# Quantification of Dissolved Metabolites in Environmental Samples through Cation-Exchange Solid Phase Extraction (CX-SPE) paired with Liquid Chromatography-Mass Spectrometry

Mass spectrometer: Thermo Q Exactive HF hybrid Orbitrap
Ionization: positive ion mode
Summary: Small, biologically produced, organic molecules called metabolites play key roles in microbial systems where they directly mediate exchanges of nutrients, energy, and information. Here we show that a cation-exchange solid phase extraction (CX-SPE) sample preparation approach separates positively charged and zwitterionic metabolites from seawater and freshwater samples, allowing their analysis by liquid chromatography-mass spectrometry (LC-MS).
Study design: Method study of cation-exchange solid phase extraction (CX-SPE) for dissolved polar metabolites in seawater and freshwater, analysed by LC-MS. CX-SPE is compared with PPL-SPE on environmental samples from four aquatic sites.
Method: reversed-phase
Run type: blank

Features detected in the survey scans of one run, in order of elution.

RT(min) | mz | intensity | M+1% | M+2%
7.72 | 209.578 | 1.3e5 | - | -
7.72 | 374.099 | 1.2e5 | - | -
7.72 | 142.000 | 1.1e5 | - | -
7.72 | 314.090 | 1.1e5 | - | -
7.72 | 283.593 | 1.1e5 | - | -
7.72 | 318.555 | 9.5e4 | - | -
7.72 | 312.943 | 9.0e4 | - | -
7.72 | 343.014 | 8.1e4 | - | -
7.72 | 230.085 | 7.8e4 | - | -
7.72 | 210.075 | 7.4e4 | - | -
7.72 | 556.096 | 7.2e4 | - | -
7.72 | 384.088 | 6.2e4 | - | -
7.73 | 714.178 | 4.6e5 | 30 | 44
7.73 | 182.027 | 4.5e5 | - | -
7.73 | 449.154 | 4.4e5 | 28 | -
7.73 | 724.207 | 4.1e5 | 47 | -
7.73 | 259.148 | 4.1e5 | - | -
7.73 | 298.042 | 3.7e5 | - | -
7.73 | 213.277 | 3.6e5 | - | -
7.73 | 286.073 | 3.5e5 | - | -
7.73 | 214.906 | 3.3e5 | - | -
7.73 | 546.198 | 2.9e5 | - | -
7.73 | 489.147 | 2.8e5 | - | -
7.73 | 281.078 | 2.7e5 | - | -
7.73 | 453.628 | 2.7e5 | - | -
7.73 | 317.091 | 2.6e5 | - | -
7.73 | 355.613 | 2.3e5 | - | -
7.73 | 175.535 | 1.9e5 | - | -
7.73 | 345.086 | 1.9e5 | - | -
7.73 | 271.097 | 1.8e5 | - | -
7.73 | 91.042 | 1.5e5 | - | -
7.73 | 200.038 | 1.4e5 | - | -
7.73 | 198.046 | 1.4e5 | - | -
7.73 | 246.058 | 1.4e5 | - | -
7.73 | 491.110 | 1.3e5 | - | -
7.73 | 444.199 | 1.2e5 | - | -
7.73 | 170.027 | 1.2e5 | - | -
7.73 | 283.576 | 1.2e5 | - | -
7.73 | 263.579 | 1.0e5 | - | -
7.73 | 369.621 | 9.1e4 | - | -
7.73 | 117.058 | 8.8e4 | - | -
7.73 | 528.142 | 7.0e4 | - | -
7.73 | 292.004 | 7.0e4 | - | -
7.73 | 237.091 | 2.9e5 | - | -
7.73 | 255.116 | 2.5e5 | - | -
7.73 | 287.071 | 2.5e5 | 38 | -
7.73 | 189.562 | 2.4e5 | - | -
7.73 | 119.062 | 2.2e5 | - | -
7.73 | 367.106 | 1.7e5 | 44 | -
7.73 | 372.101 | 1.7e5 | - | -
7.73 | 447.347 | 1.6e5 | - | -
7.73 | 201.043 | 1.6e5 | - | -
7.73 | 180.544 | 1.6e5 | - | -
7.73 | 255.102 | 1.5e5 | - | -
7.73 | 213.859 | 1.3e5 | - | -
7.73 | 252.046 | 1.1e5 | - | -
7.73 | 205.122 | 1.0e5 | - | -
7.73 | 336.160 | 1.0e5 | - | -
7.73 | 397.086 | 9.6e4 | - | -
7.73 | 405.085 | 8.6e4 | - | -
7.73 | 197.565 | 8.4e4 | - | -
7.73 | 554.099 | 8.2e4 | - | -
7.73 | 465.119 | 8.0e4 | - | -
7.73 | 160.532 | 7.7e4 | - | -
7.74 | 380.631 | 2.8e5 | 45 | -
7.74 | 210.572 | 1.7e5 | - | -
7.74 | 159.027 | 1.6e5 | - | -
7.74 | 159.011 | 1.5e5 | - | -
7.74 | 343.090 | 1.4e5 | - | -
7.74 | 202.043 | 1.4e5 | - | -
7.74 | 449.140 | 1.2e5 | - | -
7.74 | 224.012 | 1.2e5 | - | -
7.74 | 286.095 | 1.0e5 | - | -
7.74 | 254.579 | 9.2e4 | - | -
7.74 | 177.552 | 8.1e4 | - | -
7.74 | 252.973 | 8.1e4 | - | -
7.74 | 409.056 | 7.8e4 | - | -
7.74 | 145.170 | 7.4e4 | - | -
7.74 | 341.615 | 7.1e4 | - | -
7.74 | 502.100 | 7.1e4 | - | -
7.74 | 109.102 | 7.0e4 | - | -
7.74 | 253.118 | 6.3e4 | - | -
7.74 | 356.086 | 6.3e4 | - | -
7.74 | 440.153 | 4.8e5 | 34 | -
7.74 | 237.000 | 2.6e5 | - | -
7.74 | 283.074 | 2.6e5 | - | -
7.74 | 233.565 | 1.1e5 | - | -
7.74 | 267.104 | 1.1e5 | - | -
7.74 | 255.011 | 1.0e5 | - | -
7.74 | 343.062 | 1.0e5 | - | -
7.74 | 545.122 | 9.5e4 | - | -
7.74 | 462.656 | 9.3e4 | - | -
7.74 | 299.046 | 6.5e4 | - | -
7.75 | 295.105 | 3.2e5 | 20 | -
7.75 | 405.116 | 2.3e5 | - | -
7.75 | 450.083 | 2.2e5 | - | -
7.75 | 280.023 | 1.8e5 | - | -
7.75 | 283.095 | 1.1e5 | - | -
7.75 | 445.108 | 1.0e5 | - | -
7.75 | 371.085 | 1.0e5 | - | -
7.75 | 295.601 | 9.6e4 | - | -
7.75 | 147.035 | 9.5e4 | - | -
7.75 | 185.559 | 8.7e4 | - | -
7.75 | 350.175 | 8.6e4 | - | -
7.75 | 184.540 | 8.4e4 | - | -
7.75 | 503.093 | 8.3e4 | - | -
7.75 | 386.999 | 7.7e4 | - | -
7.75 | 183.989 | 6.0e4 | - | -
7.75 | 160.030 | 4.3e5 | - | -
7.75 | 209.573 | 3.6e5 | - | -
7.75 | 219.101 | 2.6e5 | - | -
7.75 | 180.573 | 1.9e5 | - | -
7.75 | 321.050 | 1.8e5 | - | -
7.75 | 264.159 | 1.1e5 | - | -
7.75 | 195.550 | 9.6e4 | - | -
7.75 | 200.067 | 6.7e4 | - | -
7.75 | 169.545 | 6.6e4 | - | -
7.76 | 181.072 | 3.2e5 | - | -
7.76 | 348.275 | 1.9e5 | - | -
7.76 | 228.062 | 1.2e5 | - | -
7.76 | 195.974 | 1.2e5 | - | -
7.76 | 241.050 | 1.1e5 | - | -
7.76 | 124.041 | 7.0e4 | - | -
7.76 | 110.522 | 2.2e5 | - | -
7.76 | 227.070 | 1.4e5 | - | -
7.76 | 221.117 | 9.4e4 | - | -
7.77 | 102.092 | 2.3e5 | - | -
7.77 | 203.107 | 2.0e5 | - | -
7.77 | 177.091 | 4.5e5 | - | -
7.77 | 253.041 | 9.2e4 | - | -
7.77 | 181.047 | 8.0e4 | - | -
7.77 | 289.144 | 6.0e4 | - | -
7.79 | 208.079 | 2.0e5 | - | -
7.79 | 277.018 | 1.6e5 | - | -
7.79 | 317.139 | 1.5e5 | - | -
7.79 | 277.155 | 1.4e5 | - | -
7.79 | 185.154 | 6.7e4 | - | -
7.79 | 185.173 | 6.3e4 | - | -
7.79 | 315.149 | 1.1e5 | - | -
7.79 | 298.144 | 8.4e4 | - | -
7.79 | 148.019 | 6.9e4 | - | -
7.80 | 176.014 | 7.4e4 | - | -
7.80 | 258.207 | 2.0e5 | - | -
7.80 | 217.122 | 1.7e5 | - | -
7.80 | 235.133 | 1.3e5 | - | -
7.81 | 268.064 | 1.1e5 | - | -
7.82 | 275.074 | 6.3e4 | - | -
7.82 | 291.159 | 6.1e4 | - | -
7.83 | 242.121 | 1.5e5 | - | -
7.83 | 278.011 | 1.2e5 | - | -
7.83 | 222.514 | 7.6e4 | - | -
7.83 | 261.185 | 7.2e4 | - | -
7.83 | 129.052 | 6.2e4 | - | -
7.84 | 199.169 | 8.0e4 | - | -
7.84 | 98.513 | 3.2e5 | - | -
7.84 | 158.961 | 1.1e5 | - | -
7.84 | 131.974 | 7.0e4 | - | -
7.84 | 241.123 | 6.4e4 | - | -
7.84 | 194.066 | 6.3e4 | - | -
7.86 | 189.091 | 1.2e5 | - | -
7.86 | 186.019 | 6.5e4 | - | -
7.87 | 143.997 | 3.2e5 | - | -
7.87 | 125.038 | 1.5e5 | - | -
7.87 | 111.537 | 8.0e4 | - | -
7.89 | 272.186 | 3.4e5 | 16 | -
7.89 | 265.104 | 6.6e4 | - | -
7.90 | 179.107 | 1.2e5 | - | -
7.90 | 300.217 | 2.2e5 | 17 | -
7.90 | 270.152 | 2.1e5 | - | -
7.90 | 211.115 | 1.3e5 | - | -
7.90 | 195.138 | 1.1e5 | - | -
7.90 | 208.596 | 1.0e5 | - | -
7.91 | 260.201 | 1.1e5 | - | -
7.91 | 194.066 | 9.0e4 | - | -
7.91 | 262.238 | 8.7e4 | - | -
7.91 | 300.123 | 9.7e4 | - | -
7.92 | 283.097 | 3.7e5 | 18 | -
7.92 | 226.098 | 1.4e5 | - | -
7.92 | 364.191 | 1.0e5 | - | -
7.92 | 222.565 | 1.0e5 | - | -
7.92 | 231.102 | 8.6e4 | - | -
7.92 | 237.091 | 8.1e4 | - | -
7.92 | 220.079 | 6.5e4 | - | -
7.92 | 181.159 | 6.1e4 | - | -
7.93 | 172.170 | 3.4e5 | 10 | -
7.93 | 116.002 | 1.7e5 | - | -
7.94 | 186.185 | 1.3e5 | - | -
7.94 | 282.113 | 1.6e5 | 22 | -
7.94 | 287.106 | 9.3e4 | - | -
7.94 | 315.138 | 6.7e4 | - | -
7.95 | 266.173 | 1.9e5 | - | -
7.95 | 198.185 | 1.4e5 | - | -
7.95 | 152.143 | 1.1e5 | - | -
7.95 | 198.149 | 6.5e4 | - | -
7.96 | 289.249 | 2.4e5 | 17 | -
7.96 | 189.127 | 1.0e5 | - | -
7.96 | 319.139 | 8.5e4 | - | -
7.96 | 180.175 | 8.5e4 | - | -
7.96 | 384.181 | 8.3e4 | - | -
7.96 | 182.599 | 6.5e4 | - | -
7.97 | 331.133 | 1.3e5 | 22 | -
7.97 | 261.113 | 7.8e4 | - | -
7.97 | 155.994 | 1.3e5 | - | -
7.97 | 225.544 | 7.6e4 | - | -
7.97 | 222.515 | 6.5e4 | - | -
7.98 | 196.597 | 1.0e5 | - | -
7.98 | 292.223 | 9.7e4 | - | -
7.98 | 167.143 | 7.5e4 | - | -
7.98 | 231.159 | 3.1e5 | 16 | -
7.98 | 247.165 | 1.4e5 | - | -
7.98 | 351.159 | 1.4e5 | - | -
7.98 | 176.083 | 1.3e5 | - | -
7.98 | 306.026 | 9.4e4 | - | -
7.98 | 149.133 | 6.3e4 | - | -
7.99 | 269.147 | 1.5e5 | - | -
7.99 | 213.149 | 1.2e5 | - | -
7.99 | 255.138 | 2.4e5 | 22 | -
7.99 | 232.191 | 8.2e4 | - | -
7.99 | 237.131 | 8.1e4 | - | -
8.00 | 99.532 | 8.5e4 | - | -
8.00 | 261.185 | 6.8e4 | - | -
8.00 | 423.045 | 6.0e4 | - | -
8.01 | 245.079 | 3.6e5 | 13 | -
8.01 | 268.154 | 1.9e5 | - | -
8.01 | 192.565 | 1.4e5 | - | -
8.01 | 141.051 | 1.2e5 | - | -
8.01 | 257.117 | 6.1e4 | - | -
8.01 | 190.050 | 1.8e5 | - | -
8.02 | 179.107 | 2.3e5 | - | -
8.02 | 319.133 | 6.6e4 | - | -
8.02 | 222.091 | 6.3e4 | - | -
8.02 | 439.122 | 1.0e5 | - | -
8.02 | 223.075 | 9.2e4 | - | -
8.02 | 222.516 | 7.3e4 | - | -
8.03 | 241.086 | 6.9e4 | - | -
8.04 | 484.179 | 1.4e5 | 23 | -
8.04 | 449.142 | 1.4e5 | 28 | -
8.04 | 421.049 | 1.4e5 | - | -
8.04 | 287.092 | 6.0e4 | - | -
8.04 | 546.126 | 6.7e4 | - | -
8.05 | 467.153 | 3.1e5 | 27 | -
8.05 | 102.092 | 2.0e5 | - | -
8.06 | 215.164 | 1.1e5 | - | -
8.06 | 177.127 | 1.0e5 | - | -
8.06 | 249.091 | 1.0e5 | - | -
8.06 | 190.541 | 4.8e5 | 21 | -
8.06 | 267.102 | 1.2e5 | - | -
8.06 | 211.054 | 1.2e5 | - | -
8.06 | 203.060 | 1.0e5 | - | -
8.07 | 219.048 | 1.7e5 | - | -
8.07 | 229.123 | 1.3e5 | - | -
8.07 | 252.244 | 1.5e5 | - | -
8.07 | 239.107 | 9.7e4 | - | -
8.08 | 276.196 | 1.3e5 | - | -
8.08 | 187.546 | 8.5e4 | - | -
8.08 | 239.103 | 1.3e5 | - | -
8.09 | 331.191 | 9.6e4 | - | -
8.09 | 235.076 | 8.7e4 | - | -
8.09 | 478.151 | 8.1e4 | - | -
8.09 | 258.185 | 7.4e4 | - | -
8.09 | 253.086 | 7.1e4 | - | -
8.09 | 255.138 | 6.2e4 | - | -
8.11 | 284.128 | 9.8e4 | - | -
8.12 | 281.999 | 8.4e4 | - | -
8.12 | 225.544 | 7.4e4 | - | -
8.12 | 255.102 | 2.6e5 | 17 | -
8.13 | 271.133 | 1.3e5 | 20 | -
8.13 | 245.117 | 2.2e5 | 20 | -
8.13 | 102.092 | 2.0e5 | - | -
8.13 | 336.160 | 6.8e4 | - | -
8.14 | 278.175 | 1.2e5 | - | -
8.15 | 98.995 | 1.2e5 | - | -
8.15 | 285.149 | 8.7e4 | - | -
8.15 | 175.112 | 8.7e4 | - | -
8.15 | 275.128 | 7.3e4 | - | -
8.17 | 315.149 | 8.9e4 | - | -
8.17 | 126.990 | 7.5e4 | - | -
8.17 | 239.164 | 1.0e5 | - | -
8.17 | 181.159 | 8.2e4 | - | -
8.18 | 267.138 | 1.6e5 | - | -
8.19 | 223.163 | 1.1e5 | - | -
8.19 | 199.169 | 1.0e5 | - | -
8.19 | 468.184 | 7.7e4 | - | -
8.19 | 183.140 | 7.2e4 | - | -
8.19 | 213.924 | 6.9e4 | - | -
8.19 | 101.980 | 6.8e4 | - | -
8.19 | 191.107 | 2.1e5 | 17 | -
8.19 | 331.248 | 9.1e4 | - | -
8.19 | 433.147 | 8.4e4 | - | -
8.20 | 111.021 | 3.7e5 | - | -
8.20 | 187.546 | 1.0e5 | - | -
8.21 | 257.081 | 8.6e4 | - | -
8.21 | 267.207 | 8.5e4 | - | -
8.21 | 273.112 | 7.6e4 | - | -
8.21 | 198.185 | 6.0e4 | - | -
8.22 | 200.570 | 4.5e5 | 23 | -
8.22 | 221.084 | 3.6e5 | 22 | -
8.22 | 208.557 | 6.6e4 | - | -
8.22 | 297.112 | 2.0e5 | 16 | -
8.22 | 440.153 | 1.1e5 | - | -
8.22 | 251.107 | 7.7e4 | - | -
8.23 | 279.102 | 1.7e5 | 16 | -
8.23 | 201.091 | 1.6e5 | - | -
8.24 | 292.133 | 6.7e4 | - | -
8.24 | 102.092 | 2.2e5 | - | -
8.24 | 301.144 | 6.7e4 | - | -
8.24 | 227.203 | 6.2e4 | - | -
8.26 | 181.090 | 1.4e5 | - | -
8.26 | 269.118 | 6.6e4 | - | -
8.26 | 323.204 | 6.6e4 | - | -
8.26 | 188.564 | 4.7e5 | - | -
8.26 | 111.021 | 3.9e5 | - | -
8.27 | 448.249 | 8.0e4 | - | -
8.28 | 94.546 | 1.2e5 | - | -
8.28 | 223.112 | 7.4e4 | - | -
8.28 | 152.995 | 1.7e5 | - | -
8.28 | 239.070 | 6.1e4 | - | -
8.29 | 319.133 | 3.0e5 | 23 | -
8.29 | 209.096 | 1.1e5 | - | -
8.29 | 277.180 | 6.1e4 | - | -
8.29 | 231.138 | 6.9e4 | - | -
8.29 | 371.233 | 6.6e4 | - | -
8.29 | 470.233 | 6.1e4 | - | -
8.30 | 222.516 | 7.3e4 | - | -
8.31 | 208.568 | 7.7e4 | - | -
8.31 | 421.048 | 6.6e4 | - | -
8.31 | 255.102 | 4.3e5 | 16 | -
8.31 | 237.091 | 3.6e5 | 17 | -
8.31 | 257.168 | 1.1e5 | - | -
8.32 | 189.091 | 1.4e5 | - | -
8.32 | 188.055 | 6.8e4 | - | -
8.32 | 272.128 | 6.5e4 | - | -
8.33 | 167.999 | 9.2e4 | - | -
8.34 | 460.195 | 8.2e4 | - | -
8.35 | 341.244 | 6.9e4 | - | -
8.36 | 412.067 | 7.7e4 | - | -
8.36 | 247.097 | 7.3e4 | - | -
8.36 | 350.175 | 6.8e4 | - | -
8.37 | 423.126 | 1.4e5 | 25 | -
8.38 | 440.153 | 2.4e5 | 22 | -
8.38 | 397.090 | 1.0e5 | - | -
8.38 | 420.166 | 1.1e5 | - | -
8.38 | 270.113 | 9.2e4 | - | -
8.39 | 392.134 | 2.5e5 | - | -
8.39 | 275.164 | 2.0e5 | - | -
8.39 | 195.994 | 9.3e4 | - | -
8.39 | 299.143 | 1.5e5 | - | -
8.39 | 221.085 | 1.1e5 | - | -
8.39 | 208.558 | 1.0e5 | 32 | -
8.39 | 280.137 | 9.1e4 | - | -
8.39 | 180.059 | 8.3e4 | - | -
8.40 | 261.092 | 1.2e5 | - | -
8.40 | 364.089 | 1.0e5 | - | -
8.40 | 192.583 | 8.0e4 | - | -
8.40 | 305.117 | 1.4e5 | - | -
8.40 | 251.074 | 6.0e4 | - | -
8.41 | 157.029 | 1.3e5 | - | -
8.41 | 211.169 | 1.1e5 | - | -
8.41 | 247.133 | 1.7e5 | 18 | -
8.41 | 175.148 | 7.3e4 | - | -
8.42 | 179.107 | 1.0e5 | - | -
8.43 | 193.159 | 9.1e4 | - | -
8.44 | 273.254 | 3.4e5 | - | -
8.44 | 255.105 | 7.6e4 | - | -
8.44 | 285.112 | 6.1e4 | - | -
8.44 | 267.102 | 1.5e5 | 21 | -
8.44 | 315.159 | 8.6e4 | - | -
8.45 | 95.086 | 6.6e4 | - | -
8.45 | 250.178 | 3.0e5 | - | -
8.45 | 252.244 | 1.4e5 | - | -
8.45 | 442.202 | 6.2e4 | - | -
8.46 | 314.175 | 1.0e5 | - | -
8.46 | 269.117 | 4.3e5 | 17 | -
8.46 | 223.112 | 2.9e5 | 18 | -
8.46 | 291.099 | 1.0e5 | - | -
8.47 | 354.170 | 6.6e4 | - | -
8.47 | 215.576 | 6.2e4 | - | -
8.47 | 245.117 | 1.0e5 | - | -
8.47 | 285.149 | 9.9e4 | - | -
8.48 | 211.076 | 2.3e5 | 17 | -
8.48 | 319.133 | 1.1e5 | - | -
8.48 | 470.233 | 6.2e4 | - | -
8.51 | 281.118 | 1.1e5 | - | -
8.52 | 331.133 | 1.2e5 | 21 | -
8.52 | 412.176 | 6.8e4 | - | -
8.53 | 172.170 | 4.0e5 | 12 | -
8.54 | 225.091 | 1.3e5 | - | -
8.54 | 235.133 | 7.1e4 | - | -
8.54 | 201.560 | 6.7e4 | - | -
8.55 | 191.107 | 2.6e5 | 18 | -
8.55 | 208.568 | 8.6e4 | - | -
8.55 | 237.091 | 4.9e5 | 17 | -
8.55 | 255.102 | 3.8e5 | 18 | -
8.57 | 246.149 | 2.7e5 | 20 | -
8.57 | 184.003 | 1.1e5 | - | -
8.57 | 199.169 | 7.5e4 | - | -
8.58 | 284.041 | 3.1e5 | - | -
8.58 | 345.170 | 7.0e4 | - | -
8.59 | 279.102 | 6.6e4 | - | -
8.60 | 295.227 | 1.8e5 | - | -
